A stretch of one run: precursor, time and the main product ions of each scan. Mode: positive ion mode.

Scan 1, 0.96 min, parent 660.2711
strong (30-100%) at m/z 246.1327.
medium (10-30%) at m/z 152.0562 / 218.1412 / 228.1215 / 200.1272 / 339.1605 / 247.1368 / 378.1748 / 211.0575.
weak (0-10%) at m/z 229.0696 / 565.2290 / 332.1638 / 442.0361 / 112.0450 / 360.1617 / 187.1555 / 97.0303 / 413.0725 / 596.2393 / 88.0405 / 440.1399 / 133.0466 / 504.9241 / 113.0456 / 232.0984 / 534.9376 / 190.0652 / 268.1404.

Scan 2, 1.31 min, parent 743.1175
strong (30-100%) at m/z 622.0277.
medium (10-30%) at m/z 105.0708 / 623.0371.
weak (0-10%) at m/z 632.1553 / 597.3245 / 247.0809 / 360.0347 / 511.0841 / 247.1618 / 694.2448 / 298.9908 / 435.0124 / 445.6768 / 485.1502 / 559.2530 / 255.0894 / 313.1841 / 609.1372 / 139.0863 / 571.0764 / 612.2170 / 622.9297 / 632.2311 / 681.2899 / 704.8951 / 175.0411 / 302.1408 / 372.2569.

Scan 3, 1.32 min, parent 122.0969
strong (30-100%) at m/z 105.0701 / 103.0548 / 77.0390 / 79.0550.
medium (10-30%) at m/z 95.0493 / 106.0718.
weak (0-10%) at m/z 105.0449 / 119.0776 / 96.9945 / 97.0762 / 78.9987 / 115.0561 / 115.0060 / 96.0514 / 78.9843 / 103.9558.

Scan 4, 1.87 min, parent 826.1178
strong (30-100%) at m/z 622.0309 / 188.0702.
medium (10-30%) at m/z 205.0980.
weak (0-10%) at m/z 189.0756 / 280.1203 / 623.0350 / 540.0068 / 146.0612 / 557.9996 / 493.2787 / 429.4064 / 211.0647 / 592.3141 / 456.4659 / 136.0634 / 190.0708 / 443.7865 / 622.2558 / 207.1072 / 501.1924 / 282.0939 / 542.0528 / 206.1032 / 419.1200 / 616.0952 / 138.0545 / 220.1029 / 474.9551.

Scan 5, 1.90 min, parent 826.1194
strong (30-100%) at m/z 622.0290 / 188.0710.
medium (10-30%) at m/z 623.0334 / 205.0996.
weak (0-10%) at m/z 189.0729 / 159.0918 / 399.0760 / 635.0602 / 624.0385 / 621.9592 / 638.9734 / 670.2235 / 259.1132 / 642.0219 / 495.0642 / 747.0339 / 631.8893 / 190.0824 / 117.9905 / 206.0977 / 528.5377 / 639.8676 / 644.0092.

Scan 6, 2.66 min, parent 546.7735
strong (30-100%) at m/z 188.0702 / 205.0967.
medium (10-30%) at m/z 159.0923 / 183.1489 / 129.1017 / 189.0816 / 211.1430.
weak (0-10%) at m/z 84.0821 / 146.0611 / 415.2345 / 318.1803 / 529.2588 / 316.1369 / 462.2324 / 345.1769 / 86.0974 / 240.1329 / 185.0922 / 463.2374 / 416.2454 / 184.1477 / 104.0545 / 260.1458 / 118.0649 / 217.0770 / 444.2250 / 350.1850 / 144.0803.

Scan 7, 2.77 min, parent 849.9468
strong (30-100%) at m/z 846.4044 / 183.1499 / 845.9064 / 846.9125 / 415.2351 / 582.7961 / 211.1443 / 422.2080.
medium (10-30%) at m/z 535.2931 / 847.4047 / 847.8831 / 205.0975 / 744.8698 / 484.2416 / 847.9337 / 416.2358 / 442.7408 / 744.3596 / 644.0266 / 601.3015 / 721.3477 / 583.3074 / 184.1522 / 553.3048 / 847.4552 / 147.0798 / 836.1729 / 535.1945.

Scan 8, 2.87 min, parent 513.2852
strong (30-100%) at m/z 245.1126 / 171.1486.
medium (10-30%) at m/z 342.1834 / 455.2596 / 358.2112 / 472.2928 / 86.0975 / 213.1607 / 301.1541 / 343.1868 / 120.0837 / 246.1152 / 359.2082.
weak (0-10%) at m/z 344.1862 / 259.0476 / 325.0822 / 486.2707 / 484.7295 / 138.1292 / 211.1420 / 261.1678 / 196.1163 / 333.0679 / 391.7131 / 375.2293 / 181.0985 / 183.1474 / 198.0234.

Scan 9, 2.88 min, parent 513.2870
strong (30-100%) at m/z 245.1134 / 455.2645.
medium (10-30%) at m/z 86.0975 / 342.1820 / 120.0832 / 472.2845 / 456.2790 / 217.1321 / 375.2400 / 358.2082 / 171.1481.
weak (0-10%) at m/z 306.1495 / 130.0536 / 161.0894 / 169.1319 / 255.1147 / 486.2690 / 215.1376 / 233.1662 / 439.2782 / 195.0924 / 209.0896 / 195.1148 / 199.1011 / 213.1572 / 246.1384 / 141.0981 / 390.1372.

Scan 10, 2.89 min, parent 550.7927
strong (30-100%) at m/z 230.1134 / 337.2234 / 365.2204 / 217.1372.
medium (10-30%) at m/z 133.0591 / 235.1431 / 213.0859 / 183.1486 / 492.2858 / 84.0427 / 157.1063 / 435.2662 / 489.2417 / 165.1035 / 258.1144 / 519.3395 / 305.1402 / 475.1095 / 200.1114 / 497.2563.
weak (0-10%) at m/z 408.2250 / 274.3338 / 465.9628 / 137.0807 / 527.2590 / 365.0739 / 488.8055 / 91.0580.

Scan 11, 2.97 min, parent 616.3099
strong (30-100%) at m/z 120.0838 / 183.1497 / 298.2027 / 405.0615 / 424.6996 / 254.1320 / 246.1059 / 502.9116 / 399.2347 / 224.8724 / 232.1323 / 245.1328 / 525.7069 / 342.8727 / 426.2377 / 200.9498 / 366.1297 / 135.0052 / 488.4052 / 171.1456 / 280.9462 / 541.2590 / 547.2532 / 614.8018 / 531.6506 / 578.1271 / 131.1149 / 379.1082.

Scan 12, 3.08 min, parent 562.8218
strong (30-100%) at m/z 455.2708 / 344.1838 / 227.1007 / 472.2878 / 199.1459 / 199.1035 / 342.1884 / 118.0850.
medium (10-30%) at m/z 217.1319 / 171.1493 / 326.1778 / 120.0803 / 345.1806 / 463.2399 / 101.0695 / 343.1789 / 338.1322 / 183.1087 / 427.2603 / 555.3317 / 494.8826 / 486.2621 / 382.2728 / 518.9510 / 225.0903 / 314.1877 / 409.2004 / 246.1362.

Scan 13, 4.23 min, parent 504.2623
strong (30-100%) at m/z 504.2602.
medium (10-30%) at m/z 486.2468.
weak (0-10%) at m/z 460.2662 / 80.9465 / 230.9227 / 397.7350 / 353.3773 / 224.9352 / 441.2414 / 450.2252 / 309.9801 / 322.8914 / 281.1032 / 329.1026 / 301.0656 / 370.8353 / 440.2573 / 468.2568 / 356.2282 / 425.2616 / 290.8850 / 349.0963 / 253.1669 / 502.3145.

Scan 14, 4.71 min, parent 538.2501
strong (30-100%) at m/z 538.2539 / 520.2380.
medium (10-30%) at m/z 521.2477 / 183.0633 / 400.8874 / 503.9108 / 454.0287 / 350.9514.
weak (0-10%) at m/z 194.9336 / 470.3405 / 236.9200 / 408.8083 / 502.2407 / 280.1584 / 158.9278 / 302.1001 / 368.8232 / 248.0810 / 312.8434 / 388.2315 / 477.3045 / 536.2227 / 336.9391 / 345.9114 / 128.9534 / 214.9192 / 295.1432 / 298.8852.

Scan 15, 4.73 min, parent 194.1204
strong (30-100%) at m/z 107.0498 / 135.0439.
medium (10-30%) at m/z 136.0463 / 194.1185.
weak (0-10%) at m/z 97.0420 / 170.9619 / 182.9579 / 97.9922 / 152.0607 / 165.0860 / 133.9817 / 104.9753 / 123.0103.

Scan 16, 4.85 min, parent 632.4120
strong (30-100%) at m/z 355.2624.
medium (10-30%) at m/z 373.2738 / 356.2686 / 431.2785 / 465.2524 / 447.2407.
weak (0-10%) at m/z 337.2548 / 466.2588 / 483.2629 / 374.2797 / 432.2812 / 448.2437 / 410.2628 / 357.2716 / 419.2673 / 213.1627 / 428.7710 / 437.2737 / 245.1492 / 428.2673 / 429.2334 / 375.2785.

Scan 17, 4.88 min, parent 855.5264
strong (30-100%) at m/z 855.5244 / 465.2529 / 447.2435.
medium (10-30%) at m/z 453.2643 / 431.2751 / 483.2650 / 448.2486 / 466.2552.
weak (0-10%) at m/z 484.2670 / 467.2580 / 433.2841 / 651.3703 / 523.2634 / 181.0538 / 454.2350 / 253.1701 / 183.1536 / 308.1807 / 395.1910 / 349.2244 / 302.1207 / 510.4564 / 525.1870 / 747.3991 / 169.1365 / 410.7553 / 299.1359 / 227.1204.

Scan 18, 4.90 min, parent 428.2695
strong (30-100%) at m/z 355.2634 / 356.2665.
weak (0-10%) at m/z 245.1534 / 159.1166 / 319.2433 / 373.2708 / 213.1633 / 411.2192 / 337.2539 / 357.2712 / 161.1323 / 259.1698 / 273.1826 / 261.1844 / 199.1478 / 147.1208 / 254.2039.

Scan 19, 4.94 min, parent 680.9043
strong (30-100%) at m/z 355.2641 / 373.2704.
medium (10-30%) at m/z 447.2427 / 465.2560 / 632.9146 / 356.2625 / 428.7722 / 374.2776.
weak (0-10%) at m/z 634.4027 / 483.2590 / 357.2733 / 449.2604 / 431.2771 / 651.3853 / 466.2647 / 277.1818 / 392.2940 / 609.6495 / 437.2795 / 591.1948 / 521.2862 / 642.3788 / 428.2701 / 618.9594 / 295.2021 / 484.2569 / 621.3825 / 615.1744.

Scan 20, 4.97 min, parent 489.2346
strong (30-100%) at m/z 447.2409 / 465.2550 / 431.2775 / 453.2536.
medium (10-30%) at m/z 80.9505 / 173.1365 / 213.1619 / 466.2522 / 483.2593 / 469.2434 / 394.2281 / 433.2389 / 159.1204 / 435.2478 / 448.2463 / 434.2408 / 285.1169 / 411.2401 / 245.0826 / 198.1308 / 220.9423 / 227.1791 / 455.2635.
weak (0-10%) at m/z 188.9180 / 186.9249 / 355.2594 / 376.9358 / 169.1316.

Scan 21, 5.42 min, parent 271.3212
strong (30-100%) at m/z 186.2209 / 271.3175.
weak (0-10%) at m/z 187.2167 / 269.1938 / 144.9260 / 100.0814 / 158.1904 / 84.9619 / 228.9123 / 85.1004 / 160.9252 / 188.2280.

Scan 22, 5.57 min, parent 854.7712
strong (30-100%) at m/z 437.1954.
medium (10-30%) at m/z 438.2014 / 439.2062.
weak (0-10%) at m/z 216.9307 / 158.9634 / 231.1668 / 776.3130 / 230.9734 / 610.3466 / 719.4301 / 586.8234 / 680.9810 / 115.0853 / 624.8408 / 673.8651 / 495.2439 / 401.2495 / 542.8077 / 633.3542 / 721.8094 / 791.9396 / 169.1316 / 438.9749 / 443.2376 / 471.2603 / 572.8046 / 186.1220 / 608.9816.

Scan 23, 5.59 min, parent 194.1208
strong (30-100%) at m/z 135.0436 / 107.0494.
medium (10-30%) at m/z 95.0486 / 136.0446.
weak (0-10%) at m/z 138.1139 / 194.1184 / 191.0075 / 125.0860 / 100.9385 / 111.0236 / 85.9460 / 169.1309 / 192.0989 / 103.0580 / 114.9156 / 108.0519 / 134.0654 / 106.9457.

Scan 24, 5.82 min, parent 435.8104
strong (30-100%) at m/z 377.2450 / 413.8849 / 303.1344 / 179.1155 / 267.0744 / 90.9656 / 95.0864 / 119.0603 / 178.9714 / 358.2836 / 156.9624 / 198.8925 / 230.9745 / 333.1204 / 140.0682 / 158.9764 / 228.8983 / 293.1918 / 128.9539 / 194.1190 / 306.3157 / 261.1314 / 143.0222 / 410.2621 / 288.1469 / 341.9510 / 347.0478 / 80.9496.

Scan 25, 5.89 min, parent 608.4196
strong (30-100%) at m/z 357.2784.
medium (10-30%) at m/z 449.2585 / 358.2822 / 431.2478.
weak (0-10%) at m/z 467.2686 / 339.2645 / 450.2552 / 403.7677 / 359.2835 / 412.2734 / 403.2711 / 432.2496 / 203.1807 / 340.2712 / 413.2784 / 263.1980 / 321.2530 / 181.1259 / 243.2109 / 275.2062 / 412.7679 / 247.1749 / 468.2660 / 357.2272.

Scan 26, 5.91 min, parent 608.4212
strong (30-100%) at m/z 357.2790.
medium (10-30%) at m/z 449.2599 / 358.2841 / 431.2458 / 467.2751.
weak (0-10%) at m/z 450.2592 / 339.2736 / 432.2393 / 468.2725 / 359.2863 / 412.2718 / 247.1651 / 608.4126 / 167.1011 / 243.2138 / 412.7791 / 422.2841 / 175.1483 / 137.0962 / 403.7747.

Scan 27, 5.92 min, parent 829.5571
strong (30-100%) at m/z 437.2635 / 438.2669.
medium (10-30%) at m/z 184.0733 / 437.1947.
weak (0-10%) at m/z 829.5569 / 439.2690 / 455.2786 / 415.2742 / 438.1872 / 124.9977 / 440.7464.

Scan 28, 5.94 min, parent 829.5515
strong (30-100%) at m/z 437.2636.
medium (10-30%) at m/z 438.2662 / 184.0737 / 415.2842 / 437.1937 / 829.5507.
weak (0-10%) at m/z 438.1964 / 439.2621 / 455.2785 / 357.2896 / 825.5364.

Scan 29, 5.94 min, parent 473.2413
strong (30-100%) at m/z 415.2776 / 413.2368 / 416.2868.
medium (10-30%) at m/z 80.9480 / 431.2489 / 437.2543 / 449.2545 / 433.3031 / 82.9443 / 357.2800 / 467.2579 / 434.2954.
weak (0-10%) at m/z 452.8386 / 439.2634 / 79.0459 / 469.2715 / 443.2564 / 327.1908 / 438.2815 / 416.1956 / 445.3452 / 449.1863 / 221.1530 / 250.1801 / 83.0595 / 435.2999 / 450.2659 / 193.0298.

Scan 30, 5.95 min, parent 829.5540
strong (30-100%) at m/z 437.2637 / 438.2663.
medium (10-30%) at m/z 437.1929 / 184.0730.
weak (0-10%) at m/z 438.1986 / 415.2797 / 439.2716 / 829.5515 / 455.2757.

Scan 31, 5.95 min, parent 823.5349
strong (30-100%) at m/z 437.2614 / 823.5405 / 431.2478 / 449.2545.
medium (10-30%) at m/z 467.2725 / 437.1950 / 415.2743 / 450.2596 / 627.4017.
weak (0-10%) at m/z 732.2828 / 438.2650 / 432.2430 / 468.2779 / 629.3895 / 251.1251 / 627.8943 / 120.0839 / 433.2545 / 391.2595 / 416.2842 / 190.9916 / 591.8633 / 81.0679 / 601.3773 / 471.2780 / 517.8152 / 355.2621 / 434.2843.

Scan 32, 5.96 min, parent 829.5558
strong (30-100%) at m/z 437.2645 / 829.5606 / 437.1929.
medium (10-30%) at m/z 438.2666 / 415.2833 / 184.0755.
weak (0-10%) at m/z 438.2014 / 439.2682 / 416.2859 / 825.5546 / 455.2778 / 633.4068 / 437.3582.

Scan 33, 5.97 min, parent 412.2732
strong (30-100%) at m/z 357.2795.
medium (10-30%) at m/z 358.2810 / 235.1700 / 215.1805 / 221.1525.
weak (0-10%) at m/z 145.0999 / 359.2896 / 276.2039 / 311.2696 / 229.1965 / 149.1345 / 249.1884 / 321.2586 / 247.1660 / 203.1438 / 261.1831 / 275.1992 / 181.1224 / 95.0848 / 119.0898 / 250.1897 / 135.1183 / 339.2637 / 109.1028 / 395.2271 / 289.2185 / 248.1676 / 396.2306.

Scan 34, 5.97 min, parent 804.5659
strong (30-100%) at m/z 415.2819.
medium (10-30%) at m/z 416.2854 / 433.2930.
weak (0-10%) at m/z 434.2964 / 357.2791.

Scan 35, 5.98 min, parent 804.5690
strong (30-100%) at m/z 415.2819.
medium (10-30%) at m/z 416.2851 / 433.2924.
weak (0-10%) at m/z 434.2955 / 357.2776.

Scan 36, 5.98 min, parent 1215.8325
strong (30-100%) at m/z 823.5417 / 829.5560 / 824.5412.
medium (10-30%) at m/z 437.2638 / 825.5486 / 830.5656.
weak (0-10%) at m/z 826.5633 / 438.2683 / 627.3906 / 467.2723 / 431.2571.

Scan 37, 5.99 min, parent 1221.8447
strong (30-100%) at m/z 829.5584 / 437.2644 / 830.5579.
medium (10-30%) at m/z 438.2675 / 831.5612.
weak (0-10%) at m/z 824.5369 / 825.5576 / 826.5442 / 827.5284 / 832.5630 / 823.5422.

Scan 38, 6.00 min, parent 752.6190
strong (30-100%) at m/z 415.2831 / 416.2882.
medium (10-30%) at m/z 437.2651 / 360.3316 / 433.3004 / 365.2292 / 357.2018 / 691.1283 / 542.6113 / 152.0554 / 437.2024 / 749.3692 / 358.2786.
weak (0-10%) at m/z 559.1883 / 434.2904 / 462.8788 / 358.2019 / 362.3282 / 611.2877 / 637.2527 / 622.1880 / 259.0959 / 413.2776 / 449.2797 / 184.0669 / 424.8975 / 438.1966 / 599.1830.

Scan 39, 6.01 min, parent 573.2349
strong (30-100%) at m/z 437.2652.
medium (10-30%) at m/z 505.2520 / 438.2694.
weak (0-10%) at m/z 531.1991 / 415.2761 / 553.2087 / 437.3221 / 182.0520 / 479.2603 / 125.0583 / 533.0003 / 261.1249 / 182.0825 / 455.2832 / 413.2361 / 432.2528 / 435.2584 / 279.1236 / 506.2525 / 555.1603 / 439.3388 / 357.2737 / 416.7889 / 437.1950 / 190.9586.

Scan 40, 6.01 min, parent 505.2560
strong (30-100%) at m/z 437.2609.
medium (10-30%) at m/z 438.2606 / 449.2584 / 431.2469 / 185.1272 / 475.0190.
weak (0-10%) at m/z 281.0951 / 175.1033 / 416.2799 / 395.2354 / 366.8783 / 433.6516 / 132.1027 / 439.2781 / 379.2509 / 397.2652 / 467.2661 / 298.8982 / 307.1453 / 328.0489 / 402.1674 / 413.0782 / 248.1783 / 437.7693 / 475.3512 / 441.1743 / 450.2680 / 437.6596.

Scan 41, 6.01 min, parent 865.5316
strong (30-100%) at m/z 473.2398 / 437.2645.
medium (10-30%) at m/z 474.2395 / 438.2698.
weak (0-10%) at m/z 473.3484 / 476.2436 / 809.4313 / 612.8454 / 820.1667 / 362.9318 / 272.1949 / 560.1792 / 506.2498 / 475.2824 / 80.9469 / 604.2014 / 82.9470 / 676.6182 / 158.9672 / 495.2161 / 542.2590 / 708.6382 / 197.1280 / 592.8357 / 681.3224 / 475.2419 / 607.5591 / 635.1896.

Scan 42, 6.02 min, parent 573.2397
strong (30-100%) at m/z 437.2635.
medium (10-30%) at m/z 438.2681 / 431.2557 / 573.2419 / 505.2489.
weak (0-10%) at m/z 437.1947 / 506.2486 / 439.2590 / 547.2499 / 458.2702 / 237.1067 / 378.7883 / 381.2208 / 437.3302 / 438.2076 / 107.0860 / 214.0261 / 516.7578 / 288.9098 / 301.8915 / 449.2636 / 524.2739 / 471.2240 / 507.2495 / 435.2741 / 468.2712 / 495.7470 / 415.2849.

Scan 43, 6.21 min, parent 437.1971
strong (30-100%) at m/z 437.1956.
medium (10-30%) at m/z 90.9772 / 184.8841 / 122.9558 / 126.0634.
weak (0-10%) at m/z 158.9791 / 128.0571 / 123.1194 / 338.3453 / 185.1280 / 122.0677 / 140.9707 / 199.0312 / 371.1568 / 143.0824 / 128.9554 / 145.0990 / 435.4028 / 410.8590.

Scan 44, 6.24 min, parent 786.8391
strong (30-100%) at m/z 184.0731 / 446.9069.
medium (10-30%) at m/z 158.9672 / 335.9601 / 174.9508 / 378.9151 / 310.9174 / 200.9530 / 378.2676 / 394.9121 / 404.9386 / 458.9461 / 243.9462 / 142.9541 / 204.9222 / 262.9205 / 784.9968 / 86.0996 / 420.9591 / 450.8338.
weak (0-10%) at m/z 226.9565 / 332.8732 / 579.1376 / 245.1086 / 436.8906 / 447.8976 / 582.8762 / 726.9879.

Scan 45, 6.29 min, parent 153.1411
strong (30-100%) at m/z 153.1380.
medium (10-30%) at m/z 96.0826 / 125.1060 / 123.0994 / 95.0601 / 108.0730.
weak (0-10%) at m/z 82.0645 / 107.0484.

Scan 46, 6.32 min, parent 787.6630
strong (30-100%) at m/z 184.0723.
medium (10-30%) at m/z 226.9506 / 242.9392 / 336.9236 / 310.9235.
weak (0-10%) at m/z 200.9513 / 446.8990 / 124.9998 / 238.9285 / 262.9175 / 174.9523 / 128.9566 / 296.0500 / 247.2477 / 605.5598 / 242.8441 / 442.8931 / 138.0569 / 726.4795 / 582.8826 / 396.8737 / 147.0018 / 172.9544 / 602.5142 / 731.1505 / 421.1881 / 306.9404 / 483.0966.

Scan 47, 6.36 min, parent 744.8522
strong (30-100%) at m/z 200.9523.
medium (10-30%) at m/z 336.9207 / 184.0745 / 97.1009 / 336.8268.
weak (0-10%) at m/z 407.1793 / 124.9997 / 226.9487 / 437.2023 / 689.3086 / 742.3879 / 357.1186 / 357.1451 / 616.6044 / 722.9833 / 159.9569 / 339.2915 / 406.9827 / 132.9879 / 385.2311 / 540.7859 / 250.1784 / 310.1142 / 341.1919 / 547.0599 / 264.9281 / 515.1774 / 338.9244.

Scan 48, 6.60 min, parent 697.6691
strong (30-100%) at m/z 360.3244.
medium (10-30%) at m/z 226.9493 / 361.3300.
weak (0-10%) at m/z 362.3247 / 90.9778 / 216.9244 / 694.3943 / 158.9628 / 378.9111 / 83.0615 / 404.9145 / 566.2897 / 302.8568 / 556.7871 / 284.9970 / 294.8349 / 450.8930 / 362.9264 / 666.9363 / 694.4493 / 227.0652 / 631.4899 / 357.2013 / 137.1352 / 264.1236 / 514.3229 / 360.8537 / 444.3558.

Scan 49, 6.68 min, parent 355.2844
strong (30-100%) at m/z 355.2801.
medium (10-30%) at m/z 109.1025 / 95.0858 / 125.0853 / 80.9467 / 173.0686.
weak (0-10%) at m/z 90.9809 / 97.1015 / 167.9986 / 161.1319 / 254.1977 / 226.9491 / 96.9940 / 103.0216 / 240.1734 / 328.0768 / 82.9433 / 277.2405 / 141.0695.

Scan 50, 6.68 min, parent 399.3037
strong (30-100%) at m/z 399.3087.
medium (10-30%) at m/z 265.2741.
weak (0-10%) at m/z 305.2936 / 147.1198 / 184.8878 / 390.2108 / 301.1623 / 220.2414 / 397.2924.

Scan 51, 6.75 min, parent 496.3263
strong (30-100%) at m/z 158.9647 / 226.9520 / 496.3312 / 90.9775 / 83.0608.
medium (10-30%) at m/z 104.0089.
weak (0-10%) at m/z 244.8937 / 357.2582 / 494.2676 / 230.2454 / 357.0757 / 373.2314 / 239.0575 / 264.2625 / 429.2536 / 494.2164 / 174.9551 / 226.8821 / 387.1605 / 426.1280 / 173.9552 / 493.2737 / 451.3086 / 228.9550.

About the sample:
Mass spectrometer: maXis
Study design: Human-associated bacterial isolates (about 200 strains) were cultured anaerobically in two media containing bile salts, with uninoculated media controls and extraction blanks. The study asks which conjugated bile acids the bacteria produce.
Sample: extract: methanol; strain: Propionibacterium acnes HL005PA4; time: 72 h anaerobic incubation; method: polar C18 reverse phase, positive ESI, maXis Q-ToF; medium: fecal culture medium with bile salts; run type: medium control
Title: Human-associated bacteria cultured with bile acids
